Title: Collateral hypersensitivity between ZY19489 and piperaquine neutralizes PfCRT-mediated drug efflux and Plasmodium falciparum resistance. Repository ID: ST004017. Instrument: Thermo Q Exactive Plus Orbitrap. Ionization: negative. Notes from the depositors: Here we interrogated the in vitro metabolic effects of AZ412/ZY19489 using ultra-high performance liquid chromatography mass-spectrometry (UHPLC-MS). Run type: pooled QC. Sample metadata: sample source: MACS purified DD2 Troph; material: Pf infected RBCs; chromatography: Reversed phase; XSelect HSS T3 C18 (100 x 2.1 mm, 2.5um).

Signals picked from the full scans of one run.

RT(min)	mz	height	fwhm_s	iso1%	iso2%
0.73	300.127	1.1e5	36	-	-
0.81	187.010	2.3e5	4	12	13
0.81	202.026	1.2e5	5	17	-
0.83	100.934	7.9e4	56	-	-
0.86	283.029	1.5e5	10	-	-
0.87	365.032	7.6e4	20	-	-
0.89	447.035	7.2e4	19	-	-
0.91	141.004	1.2e5	2	-	-
0.92	209.004	3.3e5	25	6	-
0.92	141.006	1.1e5	3	-	-
0.92	141.034	8.3e4	4	-	-
0.97	141.012	6.4e4	5	-	-
0.98	141.028	1.2e5	2	-	-
0.98	141.034	7.6e4	6	-	-
0.99	141.014	1.8e5	10	-	-
0.99	141.005	1.5e5	2	-	-
0.99	285.263	9.5e4	31	-	-
1.02	140.999	7.9e4	11	-	-
1.14	772.014	6.9e4	5	-	-
1.14	764.028	6.7e4	5	78	-
1.15	716.997	8.3e4	15	-	-
1.16	169.048	5.6e5	24	-	-
1.16	291.007	4.9e5	24	8	-
1.16	797.042	4.0e5	8	20	8
1.16	373.011	3.8e5	22	12	-
1.16	582.980	3.6e5	8	13	14
1.16	664.984	3.1e5	7	18	14
1.16	500.977	2.9e5	9	13	13
1.16	746.987	2.7e5	6	17	15
1.16	418.974	2.6e5	11	18	-
1.16	127.996	2.4e5	9	-	-
1.16	537.017	2.0e5	20	15	-
1.16	336.971	1.6e5	12	-	-
1.16	619.020	1.2e5	18	-	-
1.16	470.987	1.2e5	18	-	-
1.16	701.023	1.0e5	17	-	-
1.16	634.994	9.8e4	16	-	-
1.16	497.060	7.8e4	11	-	-
1.16	145.098	7.4e4	11	-	-
1.16	227.101	7.0e4	8	-	-
1.17	238.994	6.1e5	15	8	8
1.17	455.014	2.2e5	21	14	-
1.17	333.055	1.6e5	12	-	-
1.17	251.051	1.6e5	22	-	-
1.17	306.981	1.1e5	23	-	-
1.17	415.058	1.0e5	12	-	-
1.18	388.985	1.2e5	23	-	-
1.18	552.990	9.8e4	18	-	-
1.19	255.107	1.8e5	5	-	-
1.19	141.034	1.5e5	10	-	-
1.19	141.030	1.5e5	2	-	-
1.19	307.027	1.3e5	12	-	-
1.19	141.000	9.6e4	5	-	-
1.20	173.104	3.7e5	5	-	-
1.20	154.062	3.7e5	4	-	-
1.20	102.056	3.1e5	5	-	-
1.20	184.059	3.0e5	4	-	-
1.20	236.065	2.3e5	4	-	-
1.20	141.020	1.9e5	8	-	-
1.20	141.004	1.8e5	5	-	-
1.20	250.166	1.7e5	4	-	-
1.20	263.097	1.4e5	4	-	-
1.20	266.062	1.2e5	4	-	-
1.20	348.065	1.1e5	4	-	-
1.20	337.111	9.4e4	5	-	-
1.20	141.021	9.3e4	8	-	-
1.20	430.068	8.6e4	4	-	-
1.20	419.114	7.3e4	7	-	-
1.23	217.003	1.3e5	6	-	-
1.25	295.052	1.4e5	4	-	-
1.25	377.056	7.5e4	3	-	-
1.25	238.031	6.6e4	3	-	-
1.26	213.049	4.1e5	4	7	-
1.26	186.038	3.4e5	4	-	-
1.26	156.028	2.6e5	4	-	-
1.26	268.041	9.5e4	4	-	-
1.26	141.029	9.5e4	2	-	-
1.26	391.071	6.5e4	3	-	-
1.27	309.068	1.7e5	4	-	-
1.27	170.043	1.2e5	4	-	-
1.27	272.086	8.3e4	3	-	-
1.27	113.036	7.6e4	5	-	-
1.28	104.035	3.2e5	4	-	-
1.28	401.098	2.0e5	4	14	-
1.28	305.079	1.2e5	5	-	-
1.28	88.040	1.0e5	7	-	-
1.28	200.054	7.5e4	4	-	-
1.28	299.097	7.4e4	4	-	-
1.29	284.099	3.0e5	3	9	-
1.29	118.051	2.8e5	7	-	-
1.29	311.110	1.6e5	4	-	-
1.29	391.127	1.3e5	4	-	-
1.29	364.116	1.1e5	4	-	-
1.29	313.113	7.8e4	3	-	-
1.29	254.088	6.7e4	2	-	-
1.30	325.125	6.0e5	5	13	-
1.30	405.143	4.1e5	4	11	-
1.30	298.114	1.9e5	4	-	-
1.30	335.069	1.5e5	10	10	-
1.30	327.141	1.4e5	4	-	-
1.30	300.130	6.4e4	4	-	-
1.31	757.253	8.5e4	5	36	-
1.31	369.145	8.0e4	6	-	-
1.32	383.161	4.6e5	5	17	5
1.32	130.051	2.6e5	6	-	-
1.32	321.080	1.4e5	7	-	-
1.32	579.175	7.3e4	5	-	-
1.32	310.114	6.8e4	5	-	-
1.33	113.024	3.5e5	9	-	-
1.33	225.062	1.5e5	11	-	-
1.33	513.146	1.4e5	6	17	-
1.34	359.120	1.1e5	5	-	-
1.35	89.024	4.8e5	10	4	-
1.35	119.035	3.0e5	10	-	-
1.35	143.035	2.9e5	9	-	-
1.35	735.271	2.5e5	7	29	-
1.35	241.093	2.4e5	7	-	-
1.35	149.045	7.2e4	11	-	-
1.36	477.186	4.1e5	7	-	-
1.36	238.089	2.5e5	10	-	-
1.36	371.137	6.6e4	10	-	-
1.36	87.009	6.3e4	10	-	-
1.37	237.086	2.2e5	7	-	-
1.38	237.119	9.5e4	4	-	-
1.38	237.100	9.2e4	9	-	-
1.39	101.024	3.6e5	15	5	-
1.39	713.289	3.3e5	7	27	11
1.39	237.098	2.6e5	7	-	-
1.39	238.091	2.4e5	10	-	-
1.39	131.035	1.3e5	11	-	-
1.39	237.054	9.7e4	8	-	-
1.39	478.189	8.2e4	7	-	-
1.40	237.102	7.4e4	5	-	-
1.41	237.064	1.5e5	8	-	-
1.42	221.067	2.8e5	19	-	-
1.43	658.256	2.4e5	4	22	-
1.43	616.209	6.3e4	4	-	-
1.46	378.111	4.9e5	7	11	4
1.46	561.176	1.3e5	6	18	-
1.46	422.143	1.1e5	7	15	-
1.46	603.223	8.5e4	6	24	-
1.47	320.075	2.3e5	7	-	-
1.48	322.091	6.5e4	5	-	-
1.49	228.064	3.0e5	12	-	-
1.49	281.031	2.8e5	7	-	-
1.49	425.146	2.6e5	6	12	-
1.49	506.143	1.0e5	7	-	-
1.49	464.097	8.2e4	6	-	-
1.54	222.015	2.0e5	10	-	-
1.59	270.244	1.1e5	141	19	-
1.60	284.259	4.8e5	249	-	-
1.63	195.087	3.0e5	5	-	-
1.63	248.187	2.2e5	360	-	-
1.63	187.109	6.6e4	5	-	-
1.64	223.082	3.0e5	6	8	-
1.64	209.067	8.6e4	4	-	-
1.65	252.145	6.4e4	73	-	-
1.67	184.059	9.6e4	6	-	-
1.67	280.140	9.5e4	4	-	-
1.68	198.075	2.5e5	5	8	-
1.68	299.138	1.0e5	4	-	-
1.72	127.001	1.1e5	63	-	-
1.77	128.072	1.3e5	6	-	-
1.77	211.001	9.8e4	7	-	-
1.88	190.108	9.9e4	361	-	-
1.91	173.093	8.8e4	6	-	-
1.97	168.066	1.6e5	11	10	-
1.98	217.003	4.2e5	117	-	-
2.08	230.047	1.1e5	6	-	-
2.23	202.987	1.2e5	52	-	-
2.30	300.127	1.3e5	72	-	-
2.39	132.012	1.1e5	4	-	-
2.52	387.118	1.0e5	29	15	-
2.61	212.090	2.1e5	8	11	-
2.61	283.164	1.0e5	5	15	-
2.61	198.075	8.4e4	9	-	-
2.83	212.090	2.4e5	8	7	-
2.83	283.164	1.3e5	6	14	-
2.83	226.075	6.9e4	8	-	-
2.83	288.077	6.9e4	8	-	-
2.85	198.075	8.7e4	10	-	-
2.98	262.069	1.1e5	7	14	-
3.12	217.034	7.7e4	8	-	-
3.12	215.184	6.4e4	212	-	-
3.20	155.002	7.8e4	118	-	-
3.24	214.181	5.1e5	352	-	-
3.24	135.045	3.4e5	270	-	-
3.24	189.052	1.0e5	8	-	-
3.58	146.058	9.3e4	4	-	-
3.58	146.032	9.1e4	2	-	-
3.61	146.042	1.7e5	3	-	-
3.61	373.209	1.4e5	9	20	-
3.62	102.056	4.5e5	5	5	-
3.63	146.058	2.1e5	2	-	-
3.63	146.033	1.4e5	4	-	-
3.64	116.929	6.3e5	205	-	-
3.64	148.050	3.0e5	10	6	-
3.64	245.971	2.8e5	12	7	-
3.64	159.939	1.7e5	21	-	-
3.64	331.046	1.3e5	15	-	-
3.64	146.064	1.0e5	3	-	-
3.64	161.936	7.7e4	19	-	-
3.64	146.028	7.0e4	9	-	-
3.64	146.026	6.4e4	3	-	-
3.65	316.084	1.0e5	13	-	-
3.65	201.981	1.0e5	10	-	-
3.65	478.099	7.0e4	12	-	-
3.66	346.011	7.5e4	13	-	-
3.67	293.099	4.1e5	8	11	-
3.68	183.971	1.6e5	11	-	-
3.68	200.093	9.9e4	13	-	-
3.71	146.043	2.2e5	8	-	-
3.71	146.033	1.4e5	4	-	-
3.71	204.942	1.0e5	17	-	-
3.76	228.049	1.5e5	23	-	-
3.78	244.014	8.3e4	22	-	-
3.80	168.028	8.5e4	16	-	-
3.94	300.127	8.6e4	17	-	-
4.10	243.098	5.2e5	10	10	-
4.16	132.033	7.3e4	8	-	-
4.18	137.041	5.8e5	11	-	-
4.18	287.050	3.4e5	10	8	-
4.18	214.033	1.2e5	16	-	-
4.18	186.077	9.9e4	11	-	-
4.18	115.004	9.4e4	10	-	-
4.18	229.998	7.0e4	15	-	-
4.19	88.040	1.2e5	12	-	-
4.19	231.955	6.8e4	9	-	-
4.33	171.041	3.4e5	10	8	-
4.33	189.052	2.3e5	10	7	-
4.38	382.173	1.7e5	8	18	-
4.50	246.073	1.8e5	11	8	-
5.00	203.067	9.5e4	12	-	-
5.11	300.127	9.4e4	79	-	-
5.15	333.059	7.6e4	7	-	-
5.32	241.012	4.8e5	9	6	-
5.35	116.928	4.7e5	5	-	-
5.53	116.929	4.5e5	17	-	-
5.53	179.056	1.5e5	7	-	-
5.64	135.030	1.8e5	6	-	-
5.72	234.135	2.5e5	373	13	-
6.07	85.029	6.5e4	45	-	-
6.46	246.075	1.4e5	8	-	-
6.60	158.939	9.6e4	263	-	-
6.62	207.967	6.8e4	181	-	-
6.72	267.073	1.6e5	6	11	-
6.75	547.121	2.5e5	10	16	-
7.03	202.987	1.2e5	176	-	-
7.05	247.093	3.7e5	10	10	-
7.08	467.035	1.7e5	7	10	-
7.08	204.942	7.0e4	42	-	-
7.14	249.978	2.4e5	72	-	-
7.14	155.002	1.6e5	70	-	-
7.14	105.017	1.1e5	25	-	-
7.14	232.975	9.4e4	68	-	-
7.14	127.001	8.2e4	76	-	-
7.14	304.115	8.0e4	9	-	-
7.16	263.994	7.0e4	24	-	-
7.18	211.001	1.3e5	8	-	-
7.18	291.989	1.3e5	31	-	-
7.18	234.976	8.3e4	72	-	-
7.20	383.114	1.9e5	5	15	-
7.21	264.160	1.7e5	5	14	-
7.21	164.957	6.9e4	4	-	-
7.22	152.019	1.2e5	5	-	-
7.22	302.116	8.0e4	4	-	-
7.23	178.973	4.0e5	6	-	-
7.23	153.015	1.7e5	6	-	-
7.23	254.959	1.4e5	5	-	-
7.23	481.091	8.0e4	4	-	-
7.24	216.928	4.1e5	5	-	-
7.24	314.905	3.7e5	9	-	-
7.24	174.947	2.3e5	18	-	-
7.24	269.923	9.6e4	6	-	-
7.24	292.915	7.9e4	4	-	-
7.24	330.870	6.3e4	5	-	-
7.25	89.024	2.9e5	47	-	-
7.26	130.944	3.2e5	7	-	-
7.26	194.901	7.7e4	15	-	-
7.27	412.882	4.4e5	15	-	-
7.27	98.974	3.2e5	4	-	-
7.27	197.895	1.6e5	16	19	-
7.29	194.926	2.0e5	3	-	-
7.30	510.859	2.4e5	15	-	-
7.30	194.940	1.2e5	9	-	-
7.31	194.941	3.7e5	4	-	-
7.31	194.917	9.9e4	5	-	-
7.31	132.923	8.4e4	17	-	-
7.31	194.962	6.5e4	4	-	-
7.32	496.863	4.2e5	12	-	-
7.32	608.836	1.4e5	14	-	-
7.33	392.905	3.2e5	10	-	-
7.33	398.886	3.0e5	12	-	-
7.33	194.966	2.4e5	5	-	-
7.33	158.925	2.4e5	5	-	-
7.33	292.914	1.9e5	4	-	-
7.33	194.974	1.5e5	8	-	-
7.33	292.960	1.1e5	5	-	-
7.33	624.801	7.6e4	14	-	-
7.33	114.934	7.2e4	15	-	-
7.33	639.765	6.3e4	9	-	-
7.34	194.950	4.4e5	5	11	-
7.34	194.927	3.5e5	3	-	-
7.34	194.952	1.9e5	7	-	-
7.34	292.930	1.9e5	5	-	-
7.34	293.927	1.5e5	10	-	-
7.34	292.888	1.5e5	3	-	-
7.34	156.991	1.3e5	11	-	-
7.34	292.934	9.4e4	9	-	-
7.34	397.890	7.8e4	12	-	-
7.36	684.831	5.4e5	9	-	-
7.36	757.921	1.7e5	9	-	-
7.36	490.881	1.3e5	10	-	-
7.36	782.808	1.1e5	8	-	-
7.36	132.946	9.1e4	12	-	-
7.37	195.950	2.1e5	10	-	-
7.37	588.858	7.3e4	9	-	-
7.37	594.840	7.3e4	12	-	-
7.38	220.943	1.5e5	15	-	-
7.38	176.932	1.2e5	8	-	-
7.38	495.866	1.2e5	12	-	-
7.38	176.932	9.6e4	4	-	-
7.38	159.965	9.0e4	15	-	-
7.38	300.909	8.0e4	13	-	-
7.38	194.558	7.1e4	5	-	-
7.39	139.980	2.5e5	15	-	-
7.39	122.966	1.3e5	15	-	-
7.40	194.965	1.1e5	4	-	-
7.41	96.971	3.2e5	7	-	-
7.41	194.921	6.8e4	6	-	-
7.42	96.977	1.7e5	4	-	-
7.42	706.813	6.9e4	14	-	-
7.43	117.929	1.4e5	17	-	-
7.44	270.075	1.4e5	4	-	-
7.44	208.074	1.3e5	4	-	-
7.45	160.935	4.7e5	6	-	-
7.45	261.028	8.3e4	5	-	-
7.45	204.124	7.7e4	11	-	-
7.45	254.959	6.3e4	5	-	-
7.46	100.934	5.3e5	16	-	-
7.46	130.944	4.2e5	9	-	-
7.46	193.035	1.7e5	11	-	-
7.46	115.921	1.2e5	9	-	-
7.46	140.986	1.0e5	5	-	-
7.46	101.934	6.4e4	9	-	-
7.47	89.024	4.6e5	9	-	-
7.47	231.098	2.0e5	6	-	-
7.47	217.003	1.4e5	4	-	-
7.47	218.103	1.0e5	12	-	-
7.48	110.976	1.4e5	5	-	-
7.48	208.953	1.2e5	5	-	-
7.48	119.034	9.1e4	3	-	-
7.48	102.976	7.3e4	6	-	-
7.48	162.931	7.0e4	5	-	-
7.49	142.972	2.7e5	9	-	-
7.49	107.013	1.2e5	9	-	-
7.49	238.107	8.4e4	4	-	-
7.50	190.971	2.5e5	6	-	-
7.50	144.968	2.1e5	8	-	-
7.50	310.202	1.5e5	4	16	-
7.50	189.974	1.2e5	6	-	-
7.50	172.134	1.0e5	7	-	-
7.50	187.978	7.9e4	8	-	-
7.50	111.007	7.7e4	9	-	-
7.50	170.964	7.2e4	6	-	-
7.51	109.008	2.8e5	10	-	-
7.51	121.011	2.5e5	10	-	-
7.51	188.975	1.6e5	8	-	-
7.51	161.026	6.8e4	9	-	-
7.52	175.042	5.2e5	8	4	-
7.52	454.976	1.5e5	6	-	-
7.52	108.012	1.3e5	10	-	-
7.52	205.052	1.0e5	8	-	-
7.52	203.037	7.1e4	10	-	-
7.52	189.058	6.7e4	9	-	-
7.53	531.126	9.3e4	6	-	-
7.53	272.223	6.8e4	11	-	-
7.54	130.087	6.1e5	79	-	-
7.54	176.037	3.6e5	9	-	-
7.54	178.973	3.6e5	11	-	-
7.54	116.072	2.6e5	77	-	-
7.54	101.005	2.4e5	10	-	-
7.54	135.027	1.9e5	10	-	-
7.54	175.097	1.7e5	12	-	-
7.54	129.015	1.6e5	9	-	-
7.54	173.026	1.5e5	10	-	-
7.54	174.045	1.2e5	8	-	-
7.54	159.011	1.1e5	10	-	-
7.54	125.023	8.5e4	8	-	-
7.54	151.020	8.3e4	8	-	-
7.54	128.018	7.5e4	9	-	-
7.54	119.016	7.4e4	8	-	-
7.54	228.197	7.2e4	11	-	-
7.54	177.021	6.7e4	10	-	-
7.55	105.019	2.9e5	23	-	-
7.55	219.087	1.2e5	11	-	-
7.56	167.031	7.0e4	10	-	-
7.56	189.021	6.5e4	9	-	-
7.57	127.001	9.1e4	7	-	-
7.57	164.957	6.5e4	8	-	-
